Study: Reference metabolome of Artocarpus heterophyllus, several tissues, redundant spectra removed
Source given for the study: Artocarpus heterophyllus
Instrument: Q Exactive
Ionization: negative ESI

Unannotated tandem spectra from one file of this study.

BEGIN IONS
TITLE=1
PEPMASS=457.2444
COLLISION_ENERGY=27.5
59.0125 56
71.0126 29
73.0282 17
83.0127 5
85.0282 7
89.0232 12
101.0233 18
113.0234 12
119.0338 4
235.1700 38
236.1733 4
249.0588 2
253.1807 11
356.1081 3
371.1311 4
397.2229 23
398.2263 2
415.2334 19
457.2440 100
END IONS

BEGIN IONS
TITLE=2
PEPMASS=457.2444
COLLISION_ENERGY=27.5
59.0125 38
71.0125 16
73.0282 6
83.0127 4
85.0283 8
89.0234 3
101.0232 10
113.0234 4
235.1697 8
253.1806 50
254.1843 4
307.1917 3
397.2227 30
398.2270 4
415.2336 40
416.2367 5
457.2440 100
END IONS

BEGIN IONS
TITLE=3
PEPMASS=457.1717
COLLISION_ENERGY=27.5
59.0125 100
71.0125 10
73.0282 4
89.0233 4
99.0075 7
101.0233 6
113.0233 5
148.0520 47
161.0445 5
163.0756 47
421.2076 5
457.1707 8
END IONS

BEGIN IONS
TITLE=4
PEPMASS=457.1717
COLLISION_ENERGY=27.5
59.0125 79
69.0333 8
71.0125 75
73.0283 12
81.0332 5
83.0126 6
85.0282 8
89.0232 100
97.0284 12
99.0076 15
101.0233 14
113.0233 7
115.0390 8
121.0648 12
125.0234 50
131.0340 9
148.0520 58
149.0448 11
163.0757 17
191.0551 7
233.0662 35
293.0878 19
END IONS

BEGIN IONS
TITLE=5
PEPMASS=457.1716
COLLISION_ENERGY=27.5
59.0125 100
71.0125 34
72.9918 6
73.0282 8
85.0282 26
89.0232 30
95.0126 6
97.0283 7
99.0076 22
101.0232 17
113.0233 46
119.0338 8
125.0231 5
131.0339 6
143.0343 6
149.0446 13
161.0446 7
191.0553 10
233.0670 4
397.1498 24
415.1601 19
END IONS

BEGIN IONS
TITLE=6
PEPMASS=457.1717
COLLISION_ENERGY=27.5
59.0125 88
71.0125 43
73.0282 42
83.0126 7
85.0282 8
89.0232 39
99.0076 100
101.0232 25
113.0233 18
119.0339 4
125.0234 7
131.0340 13
143.0340 5
149.0446 37
155.0343 5
161.0448 13
191.0554 49
203.0554 18
233.0660 5
415.1608 12
457.1712 14
END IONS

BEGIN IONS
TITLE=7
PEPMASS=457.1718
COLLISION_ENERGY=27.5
59.0125 7
71.0125 12
73.0282 6
89.0232 5
99.0076 13
101.0232 8
113.0233 5
148.0521 98
149.0574 5
161.0448 7
163.0756 100
164.0792 5
457.1713 20
END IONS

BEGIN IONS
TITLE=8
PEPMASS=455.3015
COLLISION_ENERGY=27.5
59.0123 12
78.9577 15
141.0911 11
153.1274 22
165.1276 23
181.1227 100
197.1171 10
199.1339 41
215.1288 14
231.1003 10
255.1625 15
297.1550 12
334.0478 9
338.1420 9
363.2532 44
381.2646 82
402.9641 10
416.4691 9
455.3031 19
END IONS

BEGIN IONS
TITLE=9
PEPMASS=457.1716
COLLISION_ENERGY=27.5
59.0125 16
71.0126 13
73.0282 6
85.0282 4
89.0231 5
99.0076 12
101.0232 9
113.0232 5
148.0520 98
149.0560 5
161.0447 7
163.0756 100
164.0791 5
457.1714 20
END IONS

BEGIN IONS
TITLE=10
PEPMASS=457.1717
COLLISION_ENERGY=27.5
59.0125 10
71.0125 24
73.0282 9
85.0282 8
89.0232 6
99.0076 14
101.0232 13
113.0233 10
121.0648 5
148.0520 100
149.0575 5
161.0447 25
163.0756 68
457.1715 26
END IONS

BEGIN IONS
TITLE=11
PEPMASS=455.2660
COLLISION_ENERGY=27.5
63.9611 11
68.9968 4
80.9640 4
81.0333 10
91.0540 8
93.0334 5
95.0125 14
95.0490 8
107.0491 15
109.0285 7
119.0492 20
121.0286 5
121.0648 11
122.0363 6
133.0646 13
135.0442 100
137.0599 35
147.0436 14
150.0678 5
163.0394 6
179.0163 7
180.0245 12
182.0576 7
212.0142 16
293.1588 8
294.1654 27
326.1554 69
327.1576 4
END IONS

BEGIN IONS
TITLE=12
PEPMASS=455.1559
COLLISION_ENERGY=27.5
59.0125 4
119.0492 100
413.1451 7
455.1546 5
END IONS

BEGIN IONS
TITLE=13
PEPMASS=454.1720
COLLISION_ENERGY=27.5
59.0125 100
71.0126 80
72.9919 9
73.0282 28
83.0126 7
85.0283 29
89.0232 79
95.0127 8
96.9586 13
99.0076 81
101.0232 52
113.0233 50
119.0338 21
131.0341 13
137.0233 8
146.0599 10
149.0447 27
161.0450 14
179.0554 6
191.0554 28
227.0822 7
241.0975 9
321.1923 7
322.1299 68
322.1909 13
344.0735 8
392.1993 9
454.1755 65
END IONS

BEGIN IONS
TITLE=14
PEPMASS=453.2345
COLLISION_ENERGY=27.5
55.0177 5
57.0331 4
59.0125 47
71.0126 58
73.0282 28
83.0126 14
85.0282 27
87.0076 4
89.0232 13
95.0126 4
96.9589 54
99.0076 15
101.0232 51
111.0078 4
113.0233 22
146.0604 10
159.0292 6
161.0448 21
227.0812 5
241.0983 8
255.1136 5
321.1917 89
322.1957 6
392.1979 5
436.1883 7
453.2348 100
END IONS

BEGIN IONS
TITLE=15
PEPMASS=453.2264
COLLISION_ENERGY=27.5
81.9369 25
94.9857 29
112.0380 25
181.1239 29
203.0995 28
261.1499 35
296.0414 28
379.1920 100
380.1888 32
END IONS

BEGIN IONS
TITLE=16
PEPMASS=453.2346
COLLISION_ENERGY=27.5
55.0176 6
59.0125 48
71.0125 54
72.9919 5
73.0282 30
83.0126 14
85.0283 30
89.0232 14
95.0128 4
96.9589 51
99.0076 14
101.0233 56
111.0079 5
113.0234 21
121.0524 4
146.0603 12
159.0295 7
161.0449 19
227.0824 8
241.0982 10
255.1145 5
269.1302 5
321.1916 87
322.1938 6
392.1987 9
410.2094 4
436.1893 10
453.2356 100
END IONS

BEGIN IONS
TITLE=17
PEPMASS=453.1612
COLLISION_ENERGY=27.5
59.0125 100
71.0127 33
73.0283 25
83.0122 8
85.0282 18
89.0231 25
96.9589 14
99.0076 27
101.0230 22
111.0801 13
113.0230 17
146.0598 8
149.0443 11
151.0390 8
160.0393 10
161.0452 12
173.0804 16
179.0331 7
180.0420 7
191.0554 12
194.0578 11
195.0659 9
209.0815 17
235.1183 20
289.0706 7
334.0923 8
367.1596 16
409.1689 31
END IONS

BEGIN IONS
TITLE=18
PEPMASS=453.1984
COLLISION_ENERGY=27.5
59.0125 100
71.0125 33
73.0282 19
83.0126 6
83.0490 9
85.0282 15
89.0231 10
96.9588 7
99.0076 11
101.0232 28
113.0234 14
161.0445 11
279.1449 28
342.0710 4
343.0720 11
411.1872 42
453.1950 29
END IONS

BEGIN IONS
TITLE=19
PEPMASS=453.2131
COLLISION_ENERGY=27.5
59.0125 100
71.0125 55
73.0282 61
83.0126 20
85.0283 5
89.0232 12
101.0232 60
113.0232 15
119.0339 5
131.0336 5
143.0336 4
149.0447 4
161.0445 11
187.1482 9
231.1385 61
232.1412 5
453.2124 6
END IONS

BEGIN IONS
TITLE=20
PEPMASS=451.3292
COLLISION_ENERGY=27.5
59.0125 2
81.0333 9
83.0490 28
109.0284 11
123.0442 6
125.0710 3
133.0286 2
143.0817 2
151.0394 3
161.0235 3
177.0186 10
189.0186 25
190.0259 5
191.0338 5
203.0341 3
207.1496 4
216.0058 4
217.0137 17
219.0294 7
224.1763 5
225.1604 13
231.0296 5
324.2650 2
333.2297 5
341.0664 45
342.0699 6
433.3179 6
451.3290 100
END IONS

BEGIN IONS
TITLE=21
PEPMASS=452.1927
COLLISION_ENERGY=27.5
59.0125 100
END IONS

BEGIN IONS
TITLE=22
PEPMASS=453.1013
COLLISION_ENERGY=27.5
78.9577 96
96.9589 4
110.9841 100
END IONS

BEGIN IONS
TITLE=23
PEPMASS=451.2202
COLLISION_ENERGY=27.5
59.0125 100
71.0126 27
73.0282 21
83.0126 7
85.0282 14
87.0075 6
89.0232 6
93.0334 17
94.0367 6
99.0076 7
101.0233 29
113.0233 11
161.0445 6
173.0449 10
174.0482 6
175.0496 5
277.1657 30
409.2079 38
451.2203 30
END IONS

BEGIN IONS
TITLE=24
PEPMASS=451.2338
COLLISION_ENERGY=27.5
59.0124 10
71.0126 8
80.9640 100
96.9589 8
99.0076 33
135.0443 7
147.0445 5
151.0392 28
227.1280 7
285.2218 17
317.2116 11
319.2259 11
329.2118 20
333.2065 8
335.2232 9
345.2062 8
347.2226 62
348.2260 8
361.2020 7
363.2168 14
373.2020 87
374.2059 9
389.2337 6
391.2128 35
403.2128 29
407.2451 5
415.2117 12
433.2192 16
END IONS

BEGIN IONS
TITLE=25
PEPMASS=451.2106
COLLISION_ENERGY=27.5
59.0124 44
80.9640 79
96.9589 90
116.9275 100
117.0180 31
135.0437 31
150.1661 15
171.1016 33
207.1018 22
213.1123 16
353.1029 51
373.2324 17
415.2542 25
433.2612 42
END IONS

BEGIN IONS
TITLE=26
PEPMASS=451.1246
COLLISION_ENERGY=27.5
96.9589 6
97.0283 5
109.0283 23
121.0285 4
123.0442 15
125.0235 16
137.0235 17
139.0391 4
149.0234 5
151.0393 11
161.0601 4
179.0341 7
187.0396 5
203.0708 16
205.0501 10
245.0817 18
289.0719 100
290.0757 7
451.1277 5
END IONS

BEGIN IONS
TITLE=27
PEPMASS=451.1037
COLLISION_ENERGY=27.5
109.0284 26
123.0441 13
133.0285 5
147.0443 4
151.0391 6
161.0235 7
177.0186 23
189.0186 56
190.0261 12
191.0343 11
203.0343 6
216.0058 8
217.0137 36
219.0293 14
231.0296 11
341.0665 100
342.0696 8
451.1036 18
END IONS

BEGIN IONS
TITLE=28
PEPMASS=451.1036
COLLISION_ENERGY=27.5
109.0285 21
123.0441 11
151.0390 6
161.0233 6
177.0186 26
189.0187 43
190.0263 12
191.0343 7
216.0057 6
217.0137 30
219.0295 12
231.0302 9
281.0459 4
299.0569 5
341.0667 100
342.0707 8
451.1030 14
END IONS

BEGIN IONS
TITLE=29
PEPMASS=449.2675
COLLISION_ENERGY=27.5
78.9578 5
281.2485 100
282.2523 9
449.2672 5
END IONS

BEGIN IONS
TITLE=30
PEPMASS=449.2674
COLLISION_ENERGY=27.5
78.9578 6
110.9842 4
149.0600 9
150.0633 7
281.2486 100
282.2523 9
449.2672 5
END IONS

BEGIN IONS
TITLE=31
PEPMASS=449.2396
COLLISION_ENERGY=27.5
59.0125 100
71.0126 9
85.0282 4
89.0231 4
101.0233 7
113.0233 5
161.0447 9
227.1649 8
389.2184 7
END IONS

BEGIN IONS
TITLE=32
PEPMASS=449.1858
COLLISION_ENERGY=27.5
59.0126 16
78.9577 8
151.0396 6
389.1646 100
390.1682 9
END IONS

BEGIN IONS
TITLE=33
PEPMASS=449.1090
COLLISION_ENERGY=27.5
59.0125 100
63.0227 8
65.0020 8
71.0126 20
83.0126 9
85.0283 20
89.0232 12
93.0334 17
101.0233 9
107.0127 14
113.0236 9
125.0234 10
151.0028 42
152.0107 30
161.0448 9
169.0131 11
173.0450 15
176.0347 7
178.9979 30
187.0757 7
191.0554 66
227.1287 9
257.0816 10
269.0456 87
269.1265 7
287.1511 8
343.0933 9
449.1070 43
END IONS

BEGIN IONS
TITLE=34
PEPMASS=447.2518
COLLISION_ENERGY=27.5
78.9578 6
110.9842 5
185.0214 5
279.2328 100
280.2364 11
447.2518 4
END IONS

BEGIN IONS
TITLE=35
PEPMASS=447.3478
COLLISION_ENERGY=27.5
121.0649 7
149.0599 100
447.3481 53
END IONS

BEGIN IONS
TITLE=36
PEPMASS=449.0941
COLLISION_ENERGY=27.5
55.0175 5
57.0333 19
59.0126 44
71.0125 14
72.9919 6
75.0073 4
83.0125 12
85.0283 100
87.0076 4
96.9591 5
101.0234 8
111.0077 27
113.0233 6
121.0285 10
125.0232 9
129.0184 33
137.0237 31
148.0157 11
149.0236 10
161.0448 5
163.0393 5
165.0189 7
205.0348 35
223.0454 45
259.0610 8
269.0453 6
287.0566 11
399.0954 7
END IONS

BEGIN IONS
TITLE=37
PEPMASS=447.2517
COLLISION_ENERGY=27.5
78.9577 5
110.9842 4
279.2329 100
280.2365 10
END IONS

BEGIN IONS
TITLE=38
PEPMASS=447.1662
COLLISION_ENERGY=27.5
59.0125 19
71.0125 6
93.0333 5
119.0492 100
135.0441 19
147.0442 18
161.0598 21
165.0549 78
179.0707 10
211.1333 23
267.1028 6
285.1132 80
286.1161 5
295.0253 6
END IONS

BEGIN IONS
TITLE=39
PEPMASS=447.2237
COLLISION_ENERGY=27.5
59.0125 100
71.0125 9
73.0282 5
101.0231 8
113.0235 4
END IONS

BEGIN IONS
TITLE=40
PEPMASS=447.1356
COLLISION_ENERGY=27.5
59.0126 4
61.9870 5
72.9920 6
75.0076 7
104.0344 5
105.0182 100
108.0204 9
152.0105 14
END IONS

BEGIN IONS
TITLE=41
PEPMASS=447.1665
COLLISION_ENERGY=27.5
59.0126 16
71.0125 4
93.0332 5
119.0492 100
135.0442 18
147.0442 14
161.0600 19
165.0549 77
179.0706 8
211.1334 19
267.1021 5
285.1133 78
286.1174 6
295.0249 5
END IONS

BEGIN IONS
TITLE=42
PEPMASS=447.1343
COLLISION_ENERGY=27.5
78.9578 43
96.9684 3
149.0000 20
158.9244 2
179.0109 3
211.1331 2
431.1032 2
447.1344 100
END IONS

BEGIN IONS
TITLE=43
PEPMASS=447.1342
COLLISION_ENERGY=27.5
59.0125 2
78.9578 46
96.9685 3
149.0000 19
158.9248 2
179.0106 3
205.1595 2
211.1333 9
431.1020 2
447.1341 100
END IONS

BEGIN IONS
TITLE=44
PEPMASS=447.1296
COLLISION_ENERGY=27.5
91.0177 17
108.0205 19
109.0287 4
123.0077 6
135.0078 15
152.0106 18
211.1334 5
243.0660 100
244.0693 7
END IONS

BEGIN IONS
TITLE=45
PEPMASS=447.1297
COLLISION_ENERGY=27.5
59.0125 9
71.0126 4
89.0232 5
91.0177 18
99.0076 7
108.0206 20
109.0285 9
123.0076 6
135.0078 16
152.0106 18
153.0185 9
243.0660 100
244.0697 6
END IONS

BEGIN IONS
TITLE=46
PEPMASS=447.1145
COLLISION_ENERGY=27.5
71.0125 8
85.0283 6
108.0206 38
109.0288 9
152.0106 100
153.0184 4
447.1144 84
END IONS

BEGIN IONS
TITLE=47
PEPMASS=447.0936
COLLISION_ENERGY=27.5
59.0125 100
71.0126 34
73.0283 5
83.0125 5
85.0282 9
89.0232 34
101.0233 28
113.0234 18
119.0339 10
133.0283 4
143.0338 5
159.0292 5
161.0450 22
179.0555 7
225.1497 7
284.0323 5
297.0403 7
299.0557 8
327.0509 35
357.0608 10
387.2026 60
447.0925 7
END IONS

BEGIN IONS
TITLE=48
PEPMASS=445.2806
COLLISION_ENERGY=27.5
59.0125 100
96.9588 6
311.2230 12
END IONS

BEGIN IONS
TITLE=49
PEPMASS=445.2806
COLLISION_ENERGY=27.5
59.0125 100
311.2226 11
END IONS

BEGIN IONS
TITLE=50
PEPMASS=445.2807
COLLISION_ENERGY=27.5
59.0125 100
96.9588 20
209.1170 6
311.2232 22
END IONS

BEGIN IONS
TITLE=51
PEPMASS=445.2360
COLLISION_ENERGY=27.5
78.9577 21
110.9842 15
167.0107 15
185.0210 4
277.2172 100
278.2202 9
445.2359 14
END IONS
